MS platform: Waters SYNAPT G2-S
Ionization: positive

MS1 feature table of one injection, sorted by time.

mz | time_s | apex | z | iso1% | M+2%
344.244 | 240 | 1.5e3 | - | - | -
137.060 | 240 | 9.8e2 | - | - | -
371.168 | 240 | 8.1e2 | - | - | -
277.142 | 240 | 4.3e2 | - | - | -
267.953 | 240 | 3.7e2 | - | - | -
208.981 | 241 | 4.7e2 | - | - | -
328.122 | 241 | 4.2e2 | - | - | -
272.060 | 242 | 9.4e2 | - | - | -
323.058 | 244 | 7.4e3 | 1 | 19 | 4
166.086 | 244 | 2.2e3 | - | - | -
226.107 | 244 | 1.0e3 | - | - | -
295.152 | 244 | 9.7e2 | - | - | -
428.137 | 244 | 8.6e2 | - | - | -
219.138 | 244 | 8.0e2 | - | - | -
365.026 | 244 | 6.7e2 | - | - | -
362.010 | 244 | 5.7e2 | - | - | -
135.117 | 245 | 4.6e3 | 1 | 17 | -
392.228 | 245 | 4.4e3 | 1 | 19 | -
325.176 | 245 | 4.3e3 | - | - | -
381.149 | 245 | 3.7e3 | - | - | -
413.155 | 245 | 3.7e3 | - | - | -
381.209 | 245 | 3.3e3 | - | - | -
399.159 | 245 | 3.0e3 | - | - | -
264.121 | 245 | 2.7e3 | - | - | -
265.143 | 245 | 2.5e3 | 1 | 19 | -
177.127 | 245 | 2.3e3 | - | - | -
307.165 | 245 | 1.8e3 | - | - | -
459.192 | 245 | 1.6e3 | - | - | -
224.128 | 245 | 1.2e3 | - | - | -
149.133 | 245 | 1.1e3 | - | - | -
375.200 | 245 | 9.1e2 | - | - | -
463.087 | 245 | 9.1e2 | - | - | -
426.176 | 245 | 8.8e2 | - | - | -
149.097 | 245 | 8.6e2 | - | - | -
255.076 | 245 | 7.6e2 | - | - | -
247.132 | 245 | 7.4e2 | - | - | -
121.102 | 245 | 5.9e2 | - | - | -
419.164 | 245 | 5.9e2 | - | - | -
118.066 | 245 | 5.8e2 | - | - | -
297.168 | 245 | 4.8e2 | - | - | -
287.055 | 245 | 4.4e2 | - | - | -
280.095 | 245 | 4.2e2 | - | - | -
444.223 | 246 | 1.6e3 | - | - | -
239.060 | 246 | 1.0e3 | - | - | -
151.076 | 246 | 8.0e2 | - | - | -
258.170 | 246 | 5.9e2 | - | - | -
309.167 | 246 | 5.7e2 | - | - | -
159.117 | 246 | 5.5e2 | - | - | -
251.126 | 246 | 4.8e2 | - | - | -
253.143 | 246 | 4.0e2 | - | - | -
283.114 | 246 | 3.6e2 | - | - | -
165.055 | 247 | 2.6e3 | - | - | -
349.125 | 247 | 2.4e3 | - | - | -
207.065 | 247 | 1.3e3 | - | - | -
449.178 | 247 | 1.3e3 | - | - | -
165.091 | 247 | 1.1e3 | - | - | -
137.096 | 247 | 8.9e2 | - | - | -
271.076 | 247 | 8.8e2 | - | - | -
267.121 | 247 | 8.7e2 | - | - | -
285.103 | 247 | 8.3e2 | - | - | -
223.094 | 247 | 7.4e2 | - | - | -
227.085 | 247 | 7.4e2 | - | - | -
249.113 | 247 | 6.0e2 | - | - | -
407.163 | 247 | 6.0e2 | - | - | -
425.215 | 247 | 5.0e2 | - | - | -
385.146 | 247 | 4.5e2 | - | - | -
132.081 | 247 | 4.5e2 | - | - | -
547.123 | 247 | 4.0e2 | - | - | -
386.054 | 247 | 3.8e2 | - | - | -
123.044 | 248 | 3.4e3 | - | - | -
339.053 | 248 | 1.7e3 | - | - | -
393.022 | 248 | 1.7e3 | 1 | 19 | -
421.037 | 248 | 1.0e3 | - | - | -
131.088 | 248 | 9.3e2 | - | - | -
249.111 | 248 | 8.1e2 | - | - | -
178.087 | 248 | 4.7e2 | - | - | -
309.087 | 249 | 1.9e3 | - | - | -
459.092 | 249 | 1.7e3 | - | - | -
485.119 | 249 | 1.3e3 | - | - | -
367.022 | 249 | 1.2e3 | 1 | 20 | -
252.159 | 249 | 9.6e2 | - | - | -
270.170 | 249 | 8.6e2 | - | - | -
283.060 | 249 | 8.6e2 | - | - | -
375.970 | 249 | 6.0e2 | - | - | -
325.056 | 249 | 4.6e2 | - | - | -
292.154 | 249 | 4.5e2 | - | - | -
194.965 | 249 | 3.8e2 | - | - | -
144.102 | 249 | 3.6e2 | - | - | -
243.102 | 250 | 4.6e3 | 1 | 21 | -
361.006 | 250 | 3.5e3 | 1 | 16 | 5
261.112 | 250 | 1.5e3 | - | - | -
313.065 | 250 | 1.2e3 | - | - | -
265.084 | 250 | 1.2e3 | 1 | 23 | -
133.065 | 250 | 1.1e3 | - | - | -
460.216 | 250 | 4.0e2 | - | - | -
231.077 | 251 | 7.4e3 | 1 | 11 | 14
325.150 | 251 | 3.3e3 | 1 | 17 | -
229.123 | 251 | 1.8e3 | - | - | -
185.071 | 251 | 9.8e2 | - | - | -
177.164 | 251 | 9.2e2 | - | - | -
411.197 | 251 | 8.4e2 | - | - | -
376.977 | 251 | 5.4e2 | - | - | -
416.996 | 251 | 4.9e2 | - | - | -
213.022 | 251 | 4.9e2 | - | - | -
340.057 | 251 | 4.7e2 | - | - | -
240.159 | 252 | 1.4e3 | - | - | -
280.152 | 252 | 1.1e3 | - | - | -
308.147 | 252 | 9.9e2 | - | - | -
411.163 | 252 | 7.0e2 | - | - | -
171.150 | 252 | 4.5e2 | - | - | -
165.128 | 252 | 4.2e2 | - | - | -
196.144 | 253 | 2.5e3 | - | - | -
147.117 | 253 | 6.3e2 | - | - | -
354.192 | 253 | 5.1e2 | - | - | -
281.095 | 253 | 3.7e2 | - | - | -
268.155 | 254 | 1.3e3 | - | - | -
107.050 | 254 | 8.9e2 | - | - | -
151.112 | 254 | 8.7e2 | - | - | -
290.137 | 254 | 7.4e2 | - | - | -
250.144 | 254 | 5.0e2 | - | - | -
217.105 | 254 | 4.6e2 | - | - | -
220.170 | 255 | 9.5e2 | - | - | -
164.107 | 255 | 6.9e2 | - | - | -
235.188 | 255 | 6.8e2 | - | - | -
175.148 | 255 | 6.5e2 | - | - | -
159.957 | 255 | 5.2e2 | - | - | -
387.028 | 255 | 4.2e2 | - | - | -
325.166 | 255 | 3.7e2 | - | - | -
271.060 | 256 | 4.6e3 | - | - | -
251.162 | 256 | 2.8e3 | - | - | -
407.049 | 256 | 9.3e2 | - | - | -
375.973 | 256 | 3.8e2 | - | - | -
133.101 | 257 | 8.9e2 | - | - | -
223.094 | 257 | 5.3e2 | - | - | -
293.042 | 257 | 5.2e2 | - | - | -
262.156 | 257 | 4.2e2 | - | - | -
351.017 | 258 | 2.2e3 | - | - | -
240.102 | 258 | 2.0e3 | - | - | -
309.160 | 258 | 1.3e3 | 1 | 28 | -
331.076 | 258 | 5.8e2 | - | - | -
220.919 | 258 | 4.6e2 | - | - | -
407.168 | 260 | 6.0e3 | 1 | 19 | -
191.143 | 260 | 5.5e3 | 1 | 12 | -
173.133 | 260 | 2.4e3 | 1 | 16 | -
485.191 | 260 | 1.9e3 | - | - | -
423.136 | 260 | 8.9e2 | - | - | -
272.063 | 260 | 8.6e2 | - | - | -
385.183 | 260 | 7.6e2 | - | - | -
409.143 | 260 | 7.3e2 | - | - | -
135.081 | 260 | 7.1e2 | - | - | -
313.070 | 260 | 6.5e2 | - | - | -
360.147 | 260 | 6.2e2 | - | - | -
293.137 | 260 | 5.2e2 | - | - | -
212.069 | 260 | 4.8e2 | - | - | -
131.086 | 260 | 4.4e2 | - | - | -
217.123 | 260 | 3.8e2 | - | - | -
372.238 | 261 | 2.9e3 | - | - | -
209.154 | 261 | 1.4e3 | - | - | -
367.175 | 261 | 1.4e3 | - | - | -
301.071 | 261 | 1.0e3 | - | - | -
359.035 | 261 | 7.1e2 | - | - | -
109.065 | 261 | 6.9e2 | - | - | -
231.138 | 261 | 5.8e2 | - | - | -
270.169 | 261 | 5.4e2 | - | - | -
143.040 | 261 | 4.4e2 | - | - | -
235.135 | 261 | 3.9e2 | - | - | -
237.147 | 262 | 2.6e3 | 1 | 14 | -
308.147 | 262 | 1.0e3 | - | - | -
167.107 | 262 | 8.9e2 | - | - | -
207.101 | 262 | 8.4e2 | - | - | -
415.193 | 262 | 6.3e2 | - | - | -
352.020 | 262 | 5.7e2 | - | - | -
130.051 | 262 | 5.5e2 | - | - | -
399.160 | 262 | 4.2e2 | - | - | -
221.172 | 262 | 4.1e2 | - | - | -
137.133 | 263 | 5.1e2 | - | - | -
163.112 | 263 | 4.6e2 | - | - | -
177.128 | 263 | 3.9e2 | - | - | -
181.123 | 263 | 3.8e2 | - | - | -
195.138 | 264 | 5.3e2 | - | - | -
334.205 | 264 | 5.0e2 | - | - | -
379.137 | 265 | 2.1e3 | 1 | 21 | -
268.155 | 265 | 1.3e3 | - | - | -
170.060 | 265 | 1.2e3 | - | - | -
299.128 | 265 | 8.2e2 | - | - | -
250.144 | 265 | 6.3e2 | - | - | -
373.241 | 265 | 6.2e2 | - | - | -
195.101 | 265 | 5.9e2 | - | - | -
281.117 | 265 | 5.6e2 | - | - | -
286.107 | 265 | 4.9e2 | - | - | -
535.112 | 265 | 4.8e2 | - | - | -
359.037 | 265 | 4.4e2 | - | - | -
264.122 | 265 | 4.2e2 | - | - | -
265.084 | 265 | 4.1e2 | - | - | -
451.124 | 266 | 4.5e3 | 1 | 25 | -
149.060 | 266 | 2.3e3 | - | - | -
475.082 | 266 | 1.7e3 | - | - | -
473.105 | 266 | 1.6e3 | - | - | -
265.142 | 266 | 7.7e2 | - | - | -
121.066 | 266 | 7.4e2 | - | - | -
